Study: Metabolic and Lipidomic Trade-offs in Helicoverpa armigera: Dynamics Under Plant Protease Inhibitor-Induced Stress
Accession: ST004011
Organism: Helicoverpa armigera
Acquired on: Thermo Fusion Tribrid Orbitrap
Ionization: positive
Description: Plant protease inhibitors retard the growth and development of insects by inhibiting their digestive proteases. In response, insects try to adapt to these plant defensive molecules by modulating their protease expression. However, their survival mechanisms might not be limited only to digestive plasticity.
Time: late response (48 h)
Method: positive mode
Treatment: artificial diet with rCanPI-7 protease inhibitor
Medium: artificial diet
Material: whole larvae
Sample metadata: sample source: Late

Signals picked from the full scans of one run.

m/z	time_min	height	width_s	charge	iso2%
420.3190	8.87	1.3e5	31	-	-
265.2525	8.87	1.2e5	15	-	-
707.4986	8.87	7.6e4	11	1	-
596.4523	8.87	7.4e4	11	-	-
618.5460	8.87	7.1e4	11	1	-
507.4200	8.87	6.4e4	15	-	-
365.2434	8.87	5.3e4	11	-	-
701.4817	8.87	5.3e4	30	2	-
600.5565	8.87	5.1e4	11	-	-
464.4311	8.87	4.1e4	26	-	-
784.4916	8.90	4.0e5	11	1	15
612.4476	8.90	1.4e5	11	-	-
782.4976	8.90	1.2e5	15	1	-
365.3777	8.90	8.9e4	15	-	-
425.4103	8.90	8.8e4	15	-	-
511.4918	8.90	7.7e4	26	-	-
681.4840	8.90	7.7e4	352	-	-
658.5259	8.90	6.5e4	17	-	-
617.4028	8.90	5.8e4	11	-	-
433.3674	8.90	4.2e4	7	-	-
403.3546	8.93	5.8e5	13	1	-
398.3993	8.93	3.1e5	13	1	-
536.5039	8.93	3.1e5	15	1	-
659.5132	8.93	1.8e5	15	1	-
792.5183	8.93	5.9e4	20	-	-
663.4801	8.93	5.6e4	26	-	-
887.4965	8.93	4.9e4	26	-	-
679.4685	8.93	4.6e4	17	-	-
657.4561	8.93	4.1e4	18	-	-
398.3449	8.96	3.2e5	13	1	-
731.4944	8.96	2.9e5	15	1	16
936.6201	8.96	1.9e5	13	1	-
799.4831	8.96	1.2e5	15	1	-
867.4703	8.96	1.1e5	13	-	-
941.5755	8.96	1.0e5	9	1	-
935.4578	8.96	6.0e4	13	-	-
723.4948	8.96	4.9e4	30	-	-
789.4535	8.96	4.8e4	11	-	-
571.4938	8.96	4.7e4	24	-	-
419.3282	8.96	4.2e4	11	-	-
786.5288	8.99	2.2e5	11	1	-
684.5417	8.99	1.3e5	20	1	-
710.4781	8.99	6.2e4	11	-	-
778.5598	8.99	5.2e4	11	-	-
426.4307	8.99	4.8e4	15	-	-
420.4048	8.99	4.3e4	26	-	-
586.5045	9.02	6.9e5	22	1	7
597.5093	9.02	1.4e5	22	1	-
500.4676	9.02	1.2e5	24	-	-
429.3364	9.02	9.3e4	13	1	-
745.5860	9.02	7.9e4	11	-	-
761.5534	9.02	5.6e4	39	-	-
393.3363	9.02	4.4e4	11	-	-
752.5232	9.06	4.9e5	18	1	12
820.6074	9.06	2.5e5	15	1	-
716.5678	9.06	2.2e5	13	1	-
760.4924	9.06	1.8e5	13	1	-
689.4969	9.06	1.0e5	22	-	-
721.5232	9.06	6.0e4	13	-	-
683.5577	9.06	5.8e4	24	-	-
707.4454	9.06	4.2e4	19	-	-
498.4883	9.09	8.7e5	19	1	6
802.5390	9.09	8.3e5	15	1	15
475.4300	9.09	1.1e5	11	-	-
507.4408	9.09	9.1e4	28	1	-
493.4406	9.09	8.1e4	13	1	-
533.4331	9.09	6.7e4	11	-	-
528.4779	9.09	6.5e4	11	-	-
488.3945	9.09	6.5e4	28	-	-
569.4778	9.09	5.1e4	11	-	-
777.5491	9.12	5.6e4	41	-	-
547.5199	9.12	5.3e4	11	-	-
505.4253	9.12	5.1e4	11	-	-
824.5207	9.12	4.9e4	15	-	-
747.6023	9.12	4.5e4	15	-	-
591.4601	9.15	3.7e5	30	1	-
505.2901	9.15	1.1e5	11	-	-
522.3171	9.15	4.8e4	7	-	-
744.5407	9.18	1.3e5	15	-	-
610.4681	9.18	1.1e5	11	-	-
786.5658	9.18	8.2e4	33	1	-
354.3729	9.18	7.2e4	13	-	-
599.4286	9.18	6.6e4	19	-	-
525.4517	9.18	5.8e4	13	-	-
536.4312	9.18	5.5e4	19	-	-
577.8690	9.18	4.8e4	20	-	-
598.5408	9.18	4.8e4	13	-	-
690.5002	9.18	4.6e4	17	-	-
545.4180	9.18	4.1e4	11	-	-
617.4756	9.21	9.3e5	26	1	-
742.5835	9.21	5.9e5	13	1	12
747.5389	9.21	2.4e5	13	1	-
407.3882	9.21	2.1e5	15	1	-
758.4738	9.21	1.9e5	13	1	-
649.5158	9.21	1.4e5	15	1	-
595.4938	9.21	1.0e5	19	-	-
874.5448	9.21	9.3e4	22	-	-
780.4558	9.21	9.3e4	13	1	-
601.4441	9.21	8.9e4	28	-	-
595.4118	9.21	7.9e4	9	-	-
